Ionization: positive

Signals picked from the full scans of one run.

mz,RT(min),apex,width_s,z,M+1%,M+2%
147.051,4.56,8.2e0,5,-,-,-
159.974,4.56,7.5e0,4,-,-,-
578.143,4.57,8.1e0,4,-,-,-
114.973,4.57,6.7e0,5,-,-,-
235.190,4.57,6.1e0,4,-,-,-
117.938,4.58,7.1e0,17,-,-,-
201.017,4.58,3.0e0,8,-,-,-
110.020,4.59,1.3e1,5,-,-,-
111.988,4.61,1.7e1,6,-,-,-
347.173,4.62,3.0e1,3,-,-,-
370.253,4.63,2.7e1,3,-,-,-
158.002,4.63,1.4e1,7,-,-,-
100.509,4.64,1.5e1,3,-,-,-
219.956,4.64,5.1e0,4,-,-,-
543.202,4.65,3.0e1,4,-,-,-
590.125,4.65,5.1e0,5,-,-,-
594.159,4.66,1.8e1,4,-,-,-
154.997,4.66,1.0e1,4,-,-,-
111.521,4.66,7.1e0,5,-,-,-
130.008,4.68,7.1e0,5,-,-,-
112.965,4.68,1.0e1,7,-,-,-
186.960,4.70,3.4e1,7,-,-,-
597.164,4.70,7.7e0,5,-,-,-
126.958,4.73,7.1e0,2,-,-,-
145.935,4.74,9.6e0,3,-,-,-
100.016,4.74,4.1e0,4,-,-,-
736.410,4.74,7.1e0,5,-,-,-
832.237,4.75,8.1e0,4,-,-,-
545.066,4.75,7.1e0,4,-,-,-
102.037,4.75,4.1e0,4,-,-,-
171.995,4.76,8.1e0,3,-,-,-
577.168,4.77,3.5e1,6,-,-,-
154.994,4.77,1.2e1,3,-,-,-
112.960,4.78,9.1e0,5,-,-,-
130.006,4.79,1.0e1,3,-,-,-
787.226,4.79,7.1e0,6,-,-,-
102.015,4.79,7.1e0,6,-,-,-
207.072,4.81,1.8e1,5,-,-,-
115.970,4.81,1.3e1,4,-,-,-
128.954,4.82,3.5e1,5,-,-,-
158.009,4.82,1.4e1,4,-,-,-
110.020,4.83,1.6e1,8,-,-,-
114.977,4.83,9.6e0,3,-,-,-
597.189,4.83,4.1e0,5,-,-,-
463.140,4.84,1.0e1,5,-,-,-
853.143,4.84,6.1e0,2,-,-,-
805.232,4.85,3.6e1,5,-,-,-
678.103,4.85,3.6e1,3,-,-,-
147.047,4.85,3.4e1,3,-,-,-
1655.395,4.85,1.4e1,3,-,-,-
111.988,4.85,1.2e1,10,-,-,-
479.132,4.85,1.0e1,5,-,-,-
798.180,4.86,2.9e1,4,-,-,-
782.691,4.86,1.9e1,4,-,-,-
824.635,4.86,1.8e1,3,-,-,-
1565.362,4.86,1.6e1,3,-,-,-
495.144,4.86,1.3e1,3,-,-,-
810.222,4.86,8.1e0,5,-,-,-
413.073,4.87,3.4e1,3,-,-,-
413.583,4.87,1.1e1,4,-,-,-
826.139,4.88,3.7e1,4,1,55,-
648.088,4.88,2.8e1,5,-,-,-
1594.332,4.88,2.1e1,4,-,-,-
625.176,4.88,1.4e1,6,-,-,-
141.962,4.90,3.6e1,13,-,-,-
624.284,4.90,1.3e1,3,-,-,-
578.060,4.91,1.0e1,6,-,-,-
596.172,4.93,1.2e1,8,-,-,-
158.004,4.94,1.3e1,4,-,-,-
789.141,4.95,8.2e0,5,-,-,-
677.215,4.96,2.7e1,4,-,-,-
567.185,4.96,2.5e1,4,-,-,-
114.974,4.96,1.3e1,2,-,-,-
183.195,4.98,1.9e1,2,-,-,-
100.508,4.99,9.1e0,5,-,-,-
149.961,5.01,5.1e0,4,-,-,-
671.207,5.01,3.7e1,5,-,-,-
102.036,5.01,5.1e0,5,-,-,-
112.017,5.02,2.5e1,5,-,-,-
819.743,5.02,4.1e0,3,-,-,-
540.260,5.03,1.0e1,3,-,-,-
569.326,5.04,3.5e1,4,-,-,-
141.967,5.04,3.4e1,4,-,-,-
655.200,5.05,2.6e1,3,-,-,-
569.821,5.05,1.8e1,3,-,-,-
656.174,5.05,1.1e1,4,-,-,-
111.520,5.07,8.1e0,6,-,-,-
111.969,5.08,6.0e0,4,-,-,-
111.989,5.09,2.0e1,5,-,-,-
110.019,5.09,1.3e1,6,-,-,-
447.198,5.11,2.2e1,3,-,-,-
127.040,5.11,1.1e1,4,-,-,-
158.007,5.12,2.3e1,8,-,-,-
115.969,5.12,1.4e1,2,-,-,-
102.018,5.12,9.1e0,6,-,-,-
351.072,5.12,1.7e1,5,-,-,-
358.284,5.12,1.6e1,3,-,-,-
100.512,5.13,1.3e1,5,-,-,-
186.961,5.14,2.8e1,4,-,-,-
803.225,5.14,1.2e1,2,-,-,-
171.997,5.14,1.2e1,5,-,-,-
130.014,5.15,1.4e1,6,-,-,-
799.194,5.17,3.2e1,3,-,-,-
111.983,5.18,1.5e1,4,-,-,-
110.023,5.18,2.0e1,4,-,-,-
594.283,5.18,1.9e1,6,-,-,-
112.019,5.18,1.7e1,5,-,-,-
655.213,5.18,1.0e1,4,-,-,-
149.952,5.18,5.1e0,7,-,-,-
154.992,5.19,1.4e1,5,-,-,-
323.129,5.21,5.1e0,4,-,-,-
105.036,5.23,1.4e1,3,-,-,-
186.963,5.24,3.2e1,6,-,-,-
102.017,5.24,5.1e0,4,-,-,-
145.930,5.26,1.1e1,6,-,-,-
149.025,5.29,1.0e1,5,-,-,-
757.220,5.29,3.1e1,5,-,-,-
354.102,5.29,2.4e1,4,-,-,-
1532.292,5.29,1.2e1,3,-,-,-
145.937,5.30,1.1e1,7,-,-,-
492.476,5.30,8.1e0,4,-,-,-
956.264,5.31,3.4e1,3,-,-,-
401.169,5.31,1.0e1,4,-,-,-
689.208,5.31,5.1e0,4,-,-,-
759.243,5.32,8.1e0,4,-,-,-
801.191,5.34,1.2e1,5,-,-,-
815.205,5.34,2.3e1,4,-,-,-
126.953,5.34,3.0e0,5,-,-,-
112.972,5.35,4.1e0,6,-,-,-
133.104,5.36,1.2e1,3,-,-,-
130.015,5.36,8.1e0,5,-,-,-
186.958,5.37,2.8e1,6,-,-,-
111.989,5.37,1.5e1,4,-,-,-
156.975,5.37,8.1e0,5,-,-,-
100.511,5.38,1.0e1,13,-,-,-
112.022,5.39,1.9e1,4,-,-,-
520.238,5.40,2.6e1,7,-,-,-
117.943,5.40,9.1e0,6,-,-,-
126.967,5.40,7.1e0,5,-,-,-
169.978,5.42,1.1e1,5,-,-,-
139.996,5.44,7.1e0,5,-,-,-
102.018,5.46,1.1e1,4,-,-,-
625.188,5.46,5.1e0,4,-,-,-
659.211,5.47,3.7e1,3,-,-,-
117.966,5.47,5.2e0,5,-,-,-
143.965,5.49,1.3e1,3,-,-,-
744.238,5.50,2.1e1,5,-,-,-
331.090,5.50,2.0e1,4,-,-,-
158.007,5.50,1.6e1,5,-,-,-
112.962,5.50,1.1e1,6,-,-,-
114.977,5.51,9.1e0,5,-,-,-
111.987,5.52,1.5e1,9,-,-,-
171.995,5.52,1.2e1,2,-,-,-
723.052,5.52,4.1e0,3,-,-,-
760.204,5.53,1.5e1,2,-,-,-
786.263,5.53,6.1e0,3,-,-,-
672.212,5.54,1.0e1,4,-,-,-
102.090,5.54,5.4e0,5,-,-,-
491.133,5.55,1.3e1,4,-,-,-
557.177,5.56,3.3e1,5,-,-,-
115.969,5.56,7.8e0,3,-,-,-
592.209,5.56,1.3e1,4,-,-,-
803.238,5.57,1.0e1,5,-,-,-
556.161,5.57,7.1e0,3,-,-,-
100.512,5.57,7.1e0,3,-,-,-
595.303,5.58,1.4e1,3,-,-,-
130.007,5.58,8.1e0,6,-,-,-
169.986,5.60,1.4e1,6,-,-,-
102.092,5.61,7.8e0,4,-,-,-
124.961,5.61,3.0e0,4,-,-,-
111.989,5.61,1.8e1,7,-,-,-
114.974,5.61,8.6e0,4,-,-,-
155.984,5.61,4.1e0,4,-,-,-
159.969,5.62,1.4e1,4,-,-,-
599.321,5.64,2.1e1,3,-,-,-
115.966,5.66,1.3e1,4,-,-,-
110.020,5.67,1.8e1,19,-,-,-
171.997,5.67,1.2e1,8,-,-,-
800.233,5.67,4.1e0,4,-,-,-
147.971,5.69,6.1e0,4,-,-,-
102.010,5.69,5.9e0,6,-,-,-
169.980,5.70,1.4e1,5,-,-,-
154.998,5.70,1.3e1,6,-,-,-
139.031,5.70,4.1e0,3,-,-,-
149.957,5.71,6.1e0,3,-,-,-
102.095,5.72,9.1e0,6,-,-,-
112.020,5.72,2.6e1,28,-,-,-
111.983,5.73,1.8e1,7,-,-,-
207.161,5.73,1.2e1,3,-,-,-
772.214,5.74,3.4e1,5,-,-,-
117.934,5.74,6.1e0,7,-,-,-
412.054,5.77,3.4e1,3,-,-,-
100.510,5.77,1.2e1,9,-,-,-
130.011,5.77,1.1e1,6,-,-,-
111.989,5.78,2.0e1,6,-,-,-
331.084,5.78,1.7e1,4,-,-,-
127.967,5.79,5.1e0,5,-,-,-
143.964,5.81,8.1e0,4,-,-,-
759.214,5.83,1.1e1,3,-,-,-
155.002,5.83,1.3e1,7,-,-,-
